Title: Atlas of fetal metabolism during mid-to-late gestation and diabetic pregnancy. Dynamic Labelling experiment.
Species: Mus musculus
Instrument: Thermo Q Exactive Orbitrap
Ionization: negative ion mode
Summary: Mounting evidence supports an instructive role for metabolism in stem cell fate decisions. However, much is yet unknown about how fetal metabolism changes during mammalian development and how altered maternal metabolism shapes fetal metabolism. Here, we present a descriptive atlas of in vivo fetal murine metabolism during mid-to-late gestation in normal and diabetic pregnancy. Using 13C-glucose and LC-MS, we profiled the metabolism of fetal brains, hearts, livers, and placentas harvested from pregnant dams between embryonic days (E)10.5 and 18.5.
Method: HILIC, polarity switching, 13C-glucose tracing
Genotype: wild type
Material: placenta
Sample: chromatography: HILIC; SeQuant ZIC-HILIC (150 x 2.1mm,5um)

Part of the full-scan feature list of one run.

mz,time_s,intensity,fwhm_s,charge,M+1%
254.9183,860,1.3e5,130,-,-
336.8672,860,8.3e4,120,-,-
414.8439,860,7.1e4,110,1,21
290.0284,860,3.8e4,147,-,-
327.9841,860,2.0e4,124,-,-
256.9143,860,1.5e4,124,-,-
255.9178,860,1.4e4,117,-,-
252.9437,860,1.2e4,103,-,-
328.1675,860,1.0e4,37,-,-
134.8932,860,9.7e3,38,-,-
209.0895,864,1.8e4,163,-,-
354.8772,867,5.8e4,117,-,-
337.8664,867,1.6e4,97,-,-
222.9256,867,1.3e4,110,-,-
280.8815,867,1.0e4,110,-,-
178.9327,870,4.2e4,144,-,-
260.9282,870,3.0e4,140,-,-
176.9404,870,2.7e4,144,-,-
476.8183,870,2.5e4,100,-,-
272.0180,870,2.4e4,147,-,-
393.9555,870,2.3e4,127,-,-
460.8460,870,2.3e4,103,-,-
520.8093,870,1.8e4,72,-,-
260.8789,870,1.5e4,117,-,-
274.9244,870,1.5e4,120,-,-
262.9187,870,1.4e4,117,-,-
340.8670,870,1.1e4,24,-,-
322.8840,870,9.6e3,114,-,-
204.9121,874,1.8e5,154,-,-
312.0104,874,1.0e5,150,-,-
376.8593,874,6.9e4,100,1,17
194.9511,874,5.3e4,140,-,-
294.9105,874,4.3e4,99,-,-
360.8868,874,3.4e4,124,-,-
198.9354,874,2.3e4,153,-,-
542.7906,874,1.8e4,44,-,-
326.8506,874,1.7e4,71,-,-
206.9103,874,1.5e4,137,-,-
433.9479,874,1.3e4,103,-,-
498.7989,874,1.3e4,48,-,-
160.9682,874,8.8e3,38,-,-
377.9817,877,8.7e4,71,-,-
224.9148,877,6.0e4,147,-,-
276.9004,877,2.9e4,89,-,-
282.9104,877,2.6e4,47,-,-
343.8694,877,2.4e4,33,-,-
355.8775,877,2.0e4,30,-,-
253.9054,877,1.9e4,81,-,-
385.8598,877,1.7e4,55,-,-
426.8581,877,1.6e4,37,-,-
604.7628,877,1.5e4,33,-,-
246.9029,877,1.4e4,44,-,-
526.8167,877,1.4e4,20,-,-
246.8972,877,1.4e4,44,-,-
366.8425,877,1.3e4,50,-,-
499.9195,877,1.3e4,20,-,-
362.8768,877,1.2e4,34,-,-
323.8735,877,1.1e4,14,-,-
384.8567,877,1.1e4,20,-,-
442.8319,877,1.1e4,65,-,-
352.0026,877,9.8e3,17,-,-
114.9502,877,9.4e3,114,-,-
464.8114,877,8.8e3,14,-,-
291.9104,877,8.6e3,24,-,-
417.9742,881,6.7e4,57,-,-
482.8235,881,3.9e4,47,-,-
264.9076,881,3.8e4,57,-,-
316.8925,881,3.3e4,50,-,-
234.9438,881,3.1e4,57,-,-
321.0105,881,2.7e4,150,-,-
396.8503,881,2.0e4,37,-,-
342.8716,881,1.8e4,50,-,-
361.0028,881,1.7e4,50,-,-
286.8895,881,1.7e4,40,-,-
238.9282,881,1.6e4,53,-,-
426.9743,881,1.5e4,47,-,-
290.8876,881,1.3e4,14,-,-
180.9249,881,8.9e3,44,-,-
304.9000,884,4.3e4,50,-,-
382.8639,884,3.3e4,47,-,-
448.8360,884,2.8e4,43,-,-
300.9156,884,2.3e4,43,-,-
220.9176,884,1.4e4,71,-,-
570.7768,884,1.0e4,17,-,-
310.8767,887,1.7e5,57,-,-
434.8536,887,6.7e4,47,-,-
589.9094,887,4.7e4,47,-,-
523.9378,887,4.2e4,50,-,-
556.7929,887,3.4e4,43,-,-
449.8334,887,1.9e4,33,-,-
363.8661,887,1.7e4,37,-,-
429.8364,887,1.4e4,27,-,-
512.8299,887,1.4e4,30,-,-
490.8200,887,1.3e4,30,-,-
216.9332,887,1.3e4,37,-,-
330.8792,887,1.2e4,43,-,-
328.8886,887,1.2e4,50,-,-
312.8745,887,1.2e4,47,-,-
546.7908,887,9.6e3,23,-,-
483.9455,891,5.3e4,50,-,-
588.7892,891,2.6e4,43,-,-
450.8285,891,1.9e4,37,-,-
322.8921,891,1.5e4,40,-,-
460.8240,891,1.4e4,30,-,-
418.8386,891,1.2e4,30,-,-
466.9665,891,1.2e4,37,-,-
436.8433,894,4.6e4,43,-,-
370.8713,894,4.5e4,43,-,-
292.1911,894,2.2e4,157,-,-
564.7885,894,1.7e4,36,-,-
554.8012,894,1.6e4,36,-,-
458.8243,894,1.6e4,37,-,-
417.8442,894,1.5e4,37,-,-
132.0553,894,1.2e4,61,-,-
445.8441,894,1.1e4,26,-,-
388.8740,894,1.0e4,27,-,-
293.8979,897,3.8e4,50,-,-
488.8269,897,3.4e4,37,-,-
120.9950,897,2.2e4,74,-,-
591.7857,897,2.1e4,30,-,-
670.7553,897,1.9e4,33,-,-
340.9080,897,1.6e4,33,-,-
493.8100,897,1.6e4,36,-,-
478.8298,897,1.5e4,16,-,-
513.8054,897,1.5e4,26,-,-
94.9821,897,1.4e4,13,-,-
446.8355,897,1.2e4,26,-,-
610.7672,897,1.2e4,33,-,-
431.8574,897,1.2e4,23,-,-
580.8110,901,5.8e4,54,-,-
735.8661,901,1.8e4,33,-,-
505.8236,901,1.6e4,30,-,-
409.8549,901,1.6e4,40,-,-
399.8621,901,1.5e4,33,-,-
644.7678,901,1.5e4,23,-,-
660.7658,901,1.2e4,20,-,-
656.7534,901,1.1e4,33,-,-
178.9616,901,9.2e3,23,-,-
416.8403,904,2.0e5,43,-,-
351.8887,904,4.9e4,43,-,-
646.7822,904,4.1e4,43,-,-
359.8690,904,3.7e4,47,-,-
880.6893,904,1.7e4,26,-,-
602.7757,904,1.4e4,16,-,-
235.1328,904,1.4e4,237,-,-
801.8378,904,1.2e4,33,-,-
599.7740,904,1.2e4,30,-,-
350.8689,907,1.8e5,50,-,-
456.8330,907,1.2e5,40,-,-
540.8178,907,5.8e4,40,-,-
474.8464,907,5.2e4,43,-,-
306.9207,907,4.2e4,60,-,-
534.8123,907,2.8e4,43,-,-
695.8733,907,2.6e4,40,-,-
452.8363,907,2.6e4,33,-,-
472.8318,907,2.3e4,30,-,-
373.8838,907,2.2e4,33,-,-
662.7559,907,2.2e4,37,-,-
422.8562,907,2.0e4,37,-,-
419.8503,907,1.8e4,33,-,-
461.8359,907,1.8e4,30,-,-
388.8628,907,1.7e4,30,-,-
425.8487,907,1.7e4,40,-,-
210.0796,907,1.7e4,43,-,-
485.8218,907,1.5e4,30,-,-
366.8872,907,1.4e4,26,-,-
616.7734,907,1.3e4,30,-,-
476.8350,907,1.3e4,33,-,-
402.8581,907,1.2e4,26,-,-
704.7855,907,1.1e4,16,-,-
366.8679,907,9.9e3,33,-,-
384.8746,911,9.3e4,40,-,-
372.8921,911,4.3e4,60,-,-
331.8927,911,4.0e4,40,-,-
391.8663,911,2.7e4,40,-,-
594.7928,911,2.3e4,30,-,-
406.8796,911,2.3e4,37,-,-
338.8835,911,2.0e4,33,-,-
555.8023,911,1.9e4,27,-,-
596.7844,911,1.8e4,37,-,-
558.7999,911,1.8e4,30,-,-
538.8041,911,1.8e4,33,-,-
94.9824,911,1.6e4,13,-,-
655.7593,911,1.4e4,23,-,-
160.9480,911,1.3e4,47,-,-
371.8698,911,1.2e4,26,-,-
408.8531,914,1.1e5,36,-,-
628.7678,914,7.7e4,36,-,-
375.8674,914,7.1e4,36,-,-
562.7964,914,6.2e4,40,-,-
629.9019,914,4.0e4,43,-,-
404.8708,914,3.3e4,40,-,-
417.8604,914,3.2e4,36,-,-
438.8637,914,2.4e4,50,-,-
478.8561,914,2.4e4,36,-,-
465.8328,914,2.2e4,33,-,-
396.8612,914,2.0e4,33,-,-
412.8842,914,1.9e4,36,-,-
774.7261,914,1.9e4,36,-,-
637.7762,914,1.3e4,23,-,-
640.7773,917,8.8e4,30,1,42
840.6966,917,8.8e4,33,-,-
946.6607,917,6.8e4,33,-,-
587.7955,917,5.3e4,30,-,-
668.7619,917,3.3e4,40,-,-
386.8795,917,2.7e4,20,-,-
428.8508,917,2.3e4,47,-,-
91.6367,917,2.3e4,40,-,-
608.7860,917,1.8e4,33,-,-
988.6450,917,1.7e4,40,-,-
346.9130,917,1.7e4,40,-,-
860.6988,917,1.6e4,26,-,-
403.8732,917,1.5e4,26,-,-
368.8826,921,5.5e4,64,-,-
79.8628,921,2.9e4,24,-,-
103.4106,921,2.4e4,20,-,-
914.6938,921,2.2e4,13,-,-
70.3106,921,1.8e4,20,-,-
453.8487,924,1.4e5,27,-,-
758.7510,924,1.3e5,30,-,-
719.2601,924,7.8e4,27,2,105
686.2743,924,7.6e4,24,2,98
368.3823,924,6.7e4,34,-,-
696.7682,924,6.2e4,20,-,-
845.2201,924,6.0e4,20,2,75
772.2421,924,5.7e4,24,2,82
743.2545,924,5.5e4,24,-,-
796.2367,924,5.1e4,20,-,-
82.9731,924,4.9e4,20,-,-
91.6375,924,4.3e4,20,-,-
789.7365,924,4.0e4,17,-,-
902.2011,924,3.9e4,17,-,-
955.1833,924,3.4e4,17,-,-
922.1971,924,3.2e4,17,-,-
896.0354,924,3.2e4,17,-,-
951.1845,924,3.0e4,20,2,90
100.9879,924,2.3e4,24,-,-
803.4004,924,2.2e4,17,-,-
950.6827,927,1.8e5,20,1,15
908.6998,927,1.7e5,24,-,-
401.3682,927,1.4e5,27,-,-
873.3747,927,1.4e5,24,-,-
860.0438,927,1.4e5,24,-,-
767.4108,927,1.2e5,17,-,-
802.7331,927,1.2e5,20,-,-
983.6686,927,1.2e5,24,1,21
526.8265,927,1.1e5,27,-,-
754.0797,927,1.1e5,20,-,-
789.4014,927,1.1e5,20,-,-
864.7151,927,1.0e5,27,-,-
683.4368,927,9.2e4,20,-,-
613.2960,927,8.6e4,27,-,-
732.0894,927,8.4e4,17,-,-
944.0170,927,8.2e4,17,-,-
666.2781,927,7.9e4,24,2,69
633.2922,927,7.9e4,27,2,80
739.2561,927,7.7e4,20,2,52
966.0075,927,7.5e4,17,-,-
878.2059,927,6.8e4,20,-,-
580.3102,927,6.7e4,20,-,-
873.7087,927,6.5e4,20,-,-
792.2384,927,6.4e4,17,2,52
860.3782,927,6.2e4,17,-,-
825.0573,927,6.1e4,17,-,-
825.2253,927,5.5e4,20,-,-
931.1881,927,4.9e4,20,2,181
648.1162,927,4.8e4,17,-,-
898.2024,927,4.8e4,20,2,111
240.9488,927,4.7e4,20,-,-
767.7485,927,4.6e4,24,-,-
979.3389,927,4.6e4,17,-,-
763.2511,927,4.4e4,20,-,-
895.6995,927,4.0e4,17,-,-
690.2730,927,4.0e4,20,-,-
732.4243,927,3.7e4,17,-,-
816.2330,927,3.5e4,20,-,-
754.4143,927,3.2e4,17,-,-
701.7799,927,3.0e4,27,-,-
103.4116,927,2.9e4,14,-,-
683.7714,927,2.4e4,17,-,-
637.2909,927,2.4e4,17,-,-
480.8509,927,1.9e4,17,-,-
177.0908,927,1.2e4,170,-,-
180.9594,931,2.2e5,17,-,-
211.9517,931,2.0e5,14,-,-
253.9262,931,2.0e5,17,-,-
652.7870,931,1.9e5,30,1,9
383.8877,931,1.8e5,20,-,-
293.9188,931,1.6e5,14,-,-
489.8516,931,1.5e5,27,1,18
895.3655,931,1.3e5,20,-,-
256.9259,931,1.2e5,14,-,-
359.8904,931,1.2e5,17,-,-
838.0532,931,1.2e5,24,-,-
970.6789,931,1.2e5,27,1,15
187.9540,931,1.1e5,17,-,-
134.9716,931,9.4e4,24,-,-
555.8233,931,9.0e4,27,-,-
348.3863,931,8.2e4,30,2,57
326.9165,931,7.9e4,14,-,-
190.9537,931,7.6e4,14,-,-
399.8824,931,7.6e4,20,-,-
74.9950,931,7.3e4,17,-,-
100.0002,931,7.3e4,20,-,-
124.0001,931,7.1e4,20,-,-
163.9926,931,7.0e4,17,-,-
227.9468,931,6.8e4,14,-,-
266.9283,931,6.8e4,60,-,-
560.3141,931,6.7e4,27,2,52
204.9693,931,6.0e4,14,-,-
314.8991,931,5.6e4,30,-,-
595.8160,931,5.2e4,27,-,-
710.2693,931,5.1e4,24,-,-
909.0303,931,5.1e4,14,-,-
270.9415,931,4.9e4,14,-,-
296.9182,931,4.9e4,14,-,-
984.1682,931,4.5e4,17,-,-
838.3885,931,4.5e4,17,-,-
362.8898,931,4.2e4,14,-,-
131.9664,931,3.8e4,14,-,-
255.9419,931,3.8e4,14,-,-
302.9191,931,3.8e4,17,-,-
199.9541,931,3.7e4,14,-,-
182.9873,931,3.6e4,20,-,-
931.0206,931,3.5e4,17,-,-
975.1794,931,3.4e4,17,-,-
196.9545,931,3.4e4,14,-,-
465.8541,931,3.1e4,24,-,-
979.6746,931,3.1e4,17,-,-
270.9782,931,3.1e4,14,-,-
838.7219,931,2.9e4,17,-,-
149.9770,931,2.9e4,14,-,-
392.8885,931,2.9e4,20,-,-
484.8489,931,2.6e4,27,-,-
147.9613,931,2.5e4,14,-,-
280.9415,931,1.9e4,57,-,-
122.9614,934,6.0e4,10,-,-
200.9561,934,5.5e4,24,-,-
134.9841,934,4.3e4,31,-,-
803.0658,934,4.1e4,17,-,-
165.9720,934,2.9e4,14,-,-
661.7871,934,2.8e4,24,-,-
109.9845,934,2.7e4,71,-,-
224.0819,934,1.6e4,139,-,-
212.9568,938,1.1e5,17,-,-
878.7039,938,6.1e4,24,-,-
318.9213,938,5.8e4,17,-,-
830.0477,938,4.7e4,17,-,-
730.7684,938,3.7e4,10,-,-
914.0213,938,2.8e4,20,-,-
906.6867,938,1.9e4,24,-,-
942.6934,938,1.7e4,47,-,-
155.1064,938,1.6e4,231,-,-
946.6600,941,1.8e5,10,-,-
355.8715,941,1.6e5,10,-,-
293.8979,945,1.0e5,14,-,-
253.9053,945,8.5e4,11,-,-
246.9030,945,6.2e4,14,-,-
222.9227,945,5.4e4,14,-,-
187.9331,945,4.6e4,14,-,-
207.1379,945,1.6e4,195,-,-
200.9407,948,2.2e5,27,-,-
344.8219,948,9.9e4,10,-,-
400.7884,948,8.5e4,13,-,-
325.8454,948,6.3e4,17,-,-
158.9488,948,2.9e4,23,-,-
202.9388,948,1.9e4,20,-,-
194.9067,951,1.7e5,23,-,-
140.9381,951,9.2e4,27,-,-
203.9071,951,6.4e4,23,-,-
184.9281,951,2.9e4,23,-,-
814.5225,951,2.8e4,23,-,-
220.8749,951,2.7e4,20,-,-
134.9242,951,2.2e4,34,-,-
144.9530,951,2.2e4,27,-,-
416.7624,955,1.8e5,27,-,-
498.7079,955,1.7e5,27,-,-
98.9470,955,1.6e5,10,-,-
552.6759,955,1.5e5,27,-,-
634.6213,955,1.5e5,27,1,16
320.8424,955,1.4e5,23,-,-
341.8192,955,1.2e5,27,-,-
236.8700,955,9.6e4,13,-,-
554.6739,955,8.4e4,27,-,-
458.7542,955,8.0e4,27,-,-
161.9559,955,6.8e4,24,-,-
772.5333,955,6.6e4,23,-,-
561.6760,955,5.5e4,23,-,-
479.7307,955,5.3e4,27,-,-
238.8966,955,5.2e4,23,-,-
598.6640,955,4.8e4,23,-,-
872.4903,955,4.8e4,20,-,-
263.8711,955,4.5e4,13,-,-
376.8086,955,4.5e4,27,-,-
287.8512,955,4.2e4,27,-,-
260.9050,955,4.2e4,13,-,-
420.7985,955,4.1e4,23,-,-
340.8120,955,4.0e4,13,-,-
830.4981,955,4.0e4,17,-,-
97.9635,955,3.8e4,23,-,-
